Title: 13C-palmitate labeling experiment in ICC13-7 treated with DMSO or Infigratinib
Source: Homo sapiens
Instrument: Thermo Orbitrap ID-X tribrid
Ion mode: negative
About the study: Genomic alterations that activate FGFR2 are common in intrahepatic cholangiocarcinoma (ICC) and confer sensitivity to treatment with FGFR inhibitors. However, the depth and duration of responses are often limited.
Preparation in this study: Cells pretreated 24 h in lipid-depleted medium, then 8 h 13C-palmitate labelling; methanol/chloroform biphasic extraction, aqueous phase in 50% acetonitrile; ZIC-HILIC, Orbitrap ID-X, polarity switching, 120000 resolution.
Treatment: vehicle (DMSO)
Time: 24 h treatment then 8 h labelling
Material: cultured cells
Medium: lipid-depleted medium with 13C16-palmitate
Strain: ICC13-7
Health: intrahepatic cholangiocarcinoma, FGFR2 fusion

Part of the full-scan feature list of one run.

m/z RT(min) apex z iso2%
202.079 29.29 1.7e5 - -
78.959 29.29 1.2e5 - -
175.043 29.30 7.5e5 1 -
172.958 29.30 1.1e5 - -
116.928 29.30 1.1e5 - -
90.971 29.33 6.8e5 - -
100.986 29.33 6.0e5 - -
94.981 29.38 1.6e6 - -
76.970 29.38 5.6e5 - -
194.906 29.38 2.1e5 - -
78.959 29.38 1.2e5 - -
175.043 29.39 3.3e5 - -
94.981 29.42 1.6e6 - -
116.929 29.42 2.5e5 - -
194.906 29.42 2.2e5 - -
156.943 29.42 1.8e5 - -
172.958 29.42 1.2e5 - -
175.043 29.44 7.8e5 - -
90.971 29.47 7.1e5 - -
76.970 29.47 5.3e5 - -
144.975 29.48 1.4e5 1 -
94.981 29.51 1.6e6 - -
105.000 29.51 2.1e5 1 1
100.986 29.53 5.9e5 - -
156.943 29.53 1.8e5 - -
94.981 29.56 1.5e6 - -
175.043 29.56 7.9e5 1 3
212.075 29.56 7.8e5 - -
105.000 29.56 1.9e5 1 1
175.043 29.57 3.3e5 1 7
144.975 29.57 1.4e5 - -
90.971 29.60 7.0e5 - -
100.986 29.60 5.8e5 - -
76.970 29.60 5.4e5 - -
175.043 29.62 8.0e5 1 -
194.906 29.62 2.0e5 - -
100.986 29.62 1.9e5 - -
144.975 29.62 1.4e5 - -
94.981 29.65 1.5e6 - -
76.970 29.69 5.1e5 - -
116.929 29.69 2.3e5 - -
100.986 29.71 5.6e5 1 1
144.975 29.71 1.4e5 - -
94.981 29.74 1.6e6 - -
90.971 29.74 7.3e5 - -
116.929 29.74 2.3e5 - -
144.975 29.75 1.4e5 - -
194.906 29.75 1.1e5 - -
100.986 29.78 5.6e5 1 1
194.906 29.80 1.8e5 - -
116.928 29.80 1.0e5 - -
175.043 29.83 7.8e5 1 3
100.986 29.83 5.3e5 - -
172.958 29.83 1.0e5 - -
100.986 29.84 1.9e5 - -
144.975 29.84 1.4e5 - -
116.929 29.88 2.4e5 - -
94.981 29.92 1.6e6 - -
100.986 29.92 5.6e5 1 -
76.970 29.92 5.1e5 - -
105.000 29.92 2.2e5 - -
156.943 29.92 2.0e5 - -
175.043 29.93 3.3e5 - -
144.975 29.93 1.3e5 1 -
116.928 29.93 1.0e5 - -
94.981 29.97 1.5e6 - -
90.971 29.97 7.2e5 - -
156.943 29.97 1.9e5 - -
175.043 29.98 8.0e5 - -
116.929 29.98 2.4e5 - -
94.981 30.01 1.6e6 - -
76.970 30.01 5.4e5 - -
105.000 30.01 2.2e5 - -
156.943 30.01 1.9e5 - -
194.906 30.01 1.9e5 - -
144.975 30.03 1.4e5 - -
172.958 30.03 1.1e5 - -
90.971 30.06 7.5e5 - -
76.970 30.06 5.2e5 - -
105.000 30.06 2.1e5 - -
96.970 30.06 1.0e5 - -
94.981 30.10 1.5e6 1 -
175.043 30.10 7.9e5 1 -
212.075 30.10 7.9e5 - -
156.943 30.10 1.9e5 - -
100.986 30.12 5.2e5 - -
144.975 30.12 1.3e5 - -
94.981 30.15 1.5e6 1 -
116.929 30.15 2.3e5 - -
105.000 30.15 2.1e5 - -
172.958 30.15 1.1e5 - -
175.043 30.16 3.4e5 1 -
100.986 30.16 1.8e5 - -
144.975 30.16 1.3e5 1 -
90.971 30.19 7.5e5 - -
212.075 30.19 7.1e5 - -
100.986 30.21 5.3e5 - -
144.975 30.21 1.3e5 1 -
76.970 30.24 5.4e5 - -
105.000 30.24 1.8e5 - -
175.043 30.25 8.4e5 1 -
194.906 30.25 1.8e5 - -
156.943 30.25 1.8e5 - -
116.929 30.25 1.1e5 - -
116.929 30.28 2.6e5 1 -
94.981 30.33 1.5e6 - -
116.929 30.33 2.6e5 1 1
105.000 30.33 2.0e5 - -
144.975 30.33 1.3e5 - -
175.043 30.34 3.5e5 1 3
194.906 30.34 2.0e5 - -
172.958 30.34 1.1e5 - -
90.971 30.37 7.3e5 - -
116.929 30.37 2.4e5 1 1
156.943 30.37 1.8e5 - -
233.166 30.37 1.1e5 - -
144.975 30.39 1.3e5 - -
116.929 30.39 1.0e5 - -
105.000 30.42 1.9e5 - -
175.043 30.43 8.7e5 1 -
100.986 30.43 5.0e5 - -
94.981 30.46 1.5e6 - -
76.970 30.46 5.1e5 - -
156.943 30.51 1.9e5 1 -
144.975 30.51 1.3e5 - -
100.986 30.52 5.2e5 - -
175.043 30.52 3.6e5 1 -
116.929 30.52 2.4e5 - -
94.981 30.56 1.5e6 - -
90.971 30.56 7.7e5 - -
175.043 30.57 8.7e5 - -
144.975 30.57 1.3e5 - -
94.981 30.60 1.5e6 - -
100.986 30.60 4.9e5 - -
105.000 30.60 2.1e5 1 -
116.928 30.62 1.0e5 - -
212.075 30.65 7.7e5 - -
90.971 30.65 7.6e5 - -
100.986 30.65 4.7e5 - -
175.043 30.66 3.6e5 1 -
94.981 30.69 1.5e6 1 -
94.981 30.69 1.5e6 1 -
76.970 30.69 5.0e5 - -
100.986 30.69 4.8e5 - -
116.929 30.69 2.4e5 - -
144.975 30.69 1.0e5 - -
175.043 30.71 8.9e5 - -
194.906 30.71 2.1e5 - -
144.975 30.71 1.3e5 - -
90.971 30.74 7.7e5 - -
156.943 30.74 1.8e5 - -
116.929 30.75 1.0e5 - -
100.986 30.78 4.8e5 - -
156.943 30.80 1.9e5 - -
172.958 30.80 1.1e5 - -
175.043 30.83 8.7e5 1 -
212.075 30.83 7.8e5 - -
76.970 30.83 5.1e5 - -
116.929 30.83 2.4e5 - -
105.000 30.83 1.9e5 - -
100.986 30.84 1.7e5 - -
94.981 30.87 1.5e6 - -
175.043 30.89 3.6e5 1 -
100.986 30.89 1.7e5 - -
175.043 30.93 8.5e5 1 -
100.986 30.93 4.9e5 - -
76.970 30.96 4.8e5 - -
116.929 30.96 2.3e5 - -
156.943 30.96 2.0e5 - -
105.000 30.96 1.9e5 - -
175.043 30.98 3.7e5 1 -
100.986 30.98 1.7e5 - -
94.981 31.01 1.5e6 - -
90.971 31.01 8.1e5 - -
212.075 31.01 7.8e5 - -
100.986 31.01 5.0e5 - -
105.000 31.01 2.0e5 - -
172.958 31.01 1.1e5 - -
175.043 31.02 8.9e5 1 -
116.929 31.02 2.4e5 - -
194.906 31.02 1.9e5 - -
100.986 31.02 1.7e5 - -
144.975 31.02 1.2e5 - -
94.981 31.05 1.5e6 - -
76.970 31.05 5.4e5 - -
172.958 31.05 1.0e5 - -
175.043 31.07 3.7e5 - -
144.975 31.07 1.2e5 - -
194.906 31.07 1.2e5 - -
116.929 31.07 1.0e5 - -
100.986 31.10 4.8e5 - -
116.929 31.10 2.3e5 - -
94.981 31.15 1.5e6 - -
175.043 31.16 8.8e5 1 3
100.986 31.16 1.7e5 - -
116.929 31.19 2.5e5 - -
105.000 31.19 2.0e5 - -
194.906 31.19 1.9e5 1 3
156.943 31.21 1.9e5 - -
144.975 31.21 1.2e5 1 -
172.958 31.21 1.1e5 - -
94.981 31.24 1.4e6 - -
175.043 31.24 8.9e5 - -
175.043 31.25 3.7e5 - -
94.981 31.28 1.4e6 - -
105.000 31.28 1.6e5 - -
233.166 31.28 1.1e5 - -
175.043 31.30 8.9e5 - -
94.981 31.33 1.5e6 - -
90.971 31.33 8.0e5 - -
76.970 31.33 4.9e5 - -
175.043 31.34 3.7e5 - -
212.075 31.37 7.7e5 - -
100.986 31.37 4.4e5 - -
156.943 31.37 1.8e5 - -
172.958 31.39 1.0e5 1 -
94.981 31.42 1.4e6 - -
90.971 31.42 8.1e5 - -
100.986 31.42 4.5e5 - -
116.929 31.42 2.3e5 - -
175.043 31.43 8.9e5 1 -
100.986 31.43 1.6e5 - -
194.906 31.43 1.1e5 - -
94.981 31.46 1.4e6 - -
76.970 31.46 5.0e5 - -
156.943 31.48 2.0e5 - -
100.986 31.48 1.6e5 - -
144.975 31.48 1.1e5 - -
100.986 31.52 4.3e5 1 -
90.971 31.55 8.0e5 - -
105.000 31.55 1.9e5 - -
175.043 31.57 9.1e5 1 -
116.929 31.57 2.2e5 - -
194.906 31.57 1.9e5 - -
144.975 31.57 1.2e5 - -
172.958 31.57 1.0e5 1 -
212.075 31.60 7.9e5 - -
175.043 31.61 3.8e5 1 -
94.981 31.64 1.5e6 1 -
90.971 31.64 8.5e5 - -
76.970 31.64 4.9e5 - -
116.929 31.64 2.5e5 - -
100.986 31.66 4.5e5 - -
194.906 31.66 1.9e5 - -
144.975 31.66 1.2e5 - -
94.981 31.69 1.4e6 - -
90.971 31.69 8.5e5 - -
175.043 31.70 8.7e5 1 -
90.971 31.73 8.8e5 - -
76.970 31.73 4.7e5 - -
116.929 31.73 2.3e5 - -
105.000 31.73 1.9e5 - -
156.943 31.75 2.1e5 - -
175.043 31.78 8.8e5 - -
100.986 31.78 4.4e5 - -
194.906 31.78 1.8e5 - -
175.043 31.79 3.7e5 - -
144.975 31.79 1.2e5 1 -
116.929 31.79 1.0e5 - -
94.981 31.83 1.4e6 - -
175.043 31.83 8.9e5 - -
90.971 31.83 8.7e5 - -
116.929 31.83 2.1e5 - -
100.986 31.84 4.4e5 - -
144.975 31.84 1.2e5 1 -
94.981 31.87 1.4e6 - -
90.971 31.87 8.5e5 - -
76.970 31.87 4.9e5 - -
175.043 31.89 3.7e5 1 8
100.986 31.89 1.6e5 1 -
144.975 31.89 1.1e5 - -
116.929 31.92 2.3e5 1 -
105.000 31.92 1.9e5 - -
175.043 31.93 8.8e5 1 3
100.986 31.93 4.3e5 1 -
156.943 31.93 2.1e5 - -
194.906 31.93 1.8e5 - -
100.986 31.98 1.6e5 - -
144.975 31.98 1.1e5 - -
100.986 32.05 1.1e5 - -
175.043 32.10 2.2e5 - -
100.986 32.10 1.2e5 - -
94.981 32.19 5.1e5 - -
100.986 32.19 1.4e5 - -
94.981 32.28 5.5e5 - -
175.043 32.28 2.6e5 1 -
90.971 32.28 2.5e5 - -
76.970 32.28 2.1e5 - -
175.043 32.29 1.1e5 - -
100.986 32.32 2.3e5 - -
94.981 32.37 5.2e5 - -
212.075 32.37 5.2e5 - -
100.986 32.37 1.8e5 - -
175.043 32.38 2.6e5 1 -
100.986 32.43 1.3e5 - -
94.981 32.46 6.6e5 - -
76.970 32.46 2.7e5 - -
100.986 32.46 2.5e5 - -
175.043 32.47 3.1e5 1 -
100.986 32.52 2.1e5 - -
144.975 32.52 1.1e5 - -
212.075 32.55 5.4e5 - -
76.970 32.55 3.6e5 - -
100.986 32.56 4.0e5 1 -
156.943 32.56 1.3e5 - -
144.975 32.56 9.8e4 - -
85.004 32.59 1.2e5 - -
75.009 32.59 1.1e5 - -
175.043 32.65 1.2e5 - -
94.981 32.68 8.0e5 - -
76.988 32.68 7.9e5 1 -
175.043 32.70 3.0e5 - -
90.971 32.73 5.3e5 - -
80.965 32.73 4.4e5 - -
98.025 32.73 3.3e5 1 4
100.986 32.73 2.8e5 - -
194.906 32.73 1.1e5 - -
117.929 32.73 1.1e5 1 -
105.989 32.74 1.0e5 - -
175.043 32.74 1.0e5 - -
156.943 32.77 1.2e5 1 -
202.079 44.30 3.3e5 - -
